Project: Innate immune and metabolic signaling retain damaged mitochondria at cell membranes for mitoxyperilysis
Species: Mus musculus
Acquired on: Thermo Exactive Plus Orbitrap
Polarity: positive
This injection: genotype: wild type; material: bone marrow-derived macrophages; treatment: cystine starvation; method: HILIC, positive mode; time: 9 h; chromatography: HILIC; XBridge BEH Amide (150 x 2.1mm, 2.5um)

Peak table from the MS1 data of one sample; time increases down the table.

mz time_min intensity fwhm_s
264.180 3.97 2.0e6 12
170.117 3.97 1.6e6 9
217.122 3.97 1.5e6 9
399.215 3.97 7.4e5 12
239.200 3.97 5.4e5 14
427.248 3.97 4.9e5 21
167.143 3.97 4.8e5 23
308.242 3.97 4.6e5 16
149.132 3.97 4.3e5 48
281.210 3.97 3.5e5 12
235.169 3.97 3.2e5 46
200.201 3.97 2.9e5 39
228.232 3.97 2.7e5 9
165.164 3.97 2.3e5 32
185.153 3.97 2.2e5 23
351.237 4.01 1.6e6 9
192.138 4.01 1.4e6 9
430.221 4.01 1.4e6 9
197.117 4.01 9.1e5 12
458.253 4.01 8.9e5 9
408.367 4.01 7.5e5 9
97.065 4.01 6.0e5 18
253.179 4.01 5.1e5 25
225.184 4.01 4.4e5 18
165.091 4.01 4.0e5 16
416.242 4.01 3.9e5 9
227.164 4.01 3.7e5 14
249.184 4.01 2.9e5 21
221.190 4.01 2.5e5 16
74.103 4.01 2.2e5 25
74.090 4.01 2.1e5 44
354.247 4.05 2.7e6 14
337.221 4.05 1.2e6 11
413.195 4.05 1.1e6 9
225.148 4.05 1.0e6 16
123.117 4.05 9.7e5 21
198.185 4.05 8.1e5 76
382.279 4.05 7.5e5 14
217.107 4.05 7.4e5 11
239.164 4.05 6.3e5 32
74.080 4.05 4.8e5 44
263.185 4.05 3.9e5 14
211.169 4.05 3.8e5 18
163.148 4.05 3.2e5 51
151.148 4.05 3.2e5 48
332.242 4.05 3.1e5 18
302.232 4.05 2.7e5 11
267.195 4.05 2.3e5 14
251.185 4.09 2.0e6 9
172.169 4.09 1.7e6 14
438.378 4.09 1.5e6 9
211.132 4.09 1.4e6 14
175.133 4.09 1.4e6 11
340.232 4.09 9.8e5 18
366.284 4.09 9.3e5 9
279.216 4.09 8.4e5 11
452.394 4.09 7.6e5 9
301.161 4.09 7.5e5 14
217.143 4.09 6.6e5 14
312.289 4.09 6.2e5 9
197.153 4.09 5.0e5 39
151.112 4.09 4.8e5 39
630.528 4.09 4.5e5 9
251.163 4.09 4.4e5 28
274.200 4.09 3.5e5 14
147.117 4.09 3.2e5 41
203.143 4.09 3.2e5 35
304.211 4.09 2.5e5 14
252.180 4.13 2.9e6 9
205.143 4.13 2.3e6 9
117.091 4.13 1.8e6 14
498.803 4.13 1.3e6 11
257.135 4.13 1.1e6 7
143.107 4.13 6.0e5 34
332.870 4.13 4.3e5 9
238.164 4.17 2.3e6 14
781.978 4.17 1.7e6 11
521.656 4.17 1.4e6 14
640.391 4.17 1.4e6 11
94.052 4.17 1.4e6 25
281.137 4.17 1.2e6 7
203.128 4.17 9.2e5 14
391.493 4.17 7.5e5 14
427.263 4.17 7.3e5 11
112.063 4.17 6.9e5 28
153.127 4.17 6.4e5 18
391.744 4.17 5.9e5 9
193.143 4.17 4.0e5 9
323.205 4.17 3.9e5 11
533.334 4.17 3.4e5 11
140.058 4.17 3.4e5 18
84.064 4.17 3.2e5 23
168.096 4.17 2.9e5 25
853.999 4.17 2.9e5 9
125.071 4.17 2.9e5 18
69.045 4.17 2.9e5 18
482.404 4.20 1.5e6 7
265.200 4.20 1.4e6 16
616.047 4.20 1.4e6 11
290.195 4.20 1.3e6 9
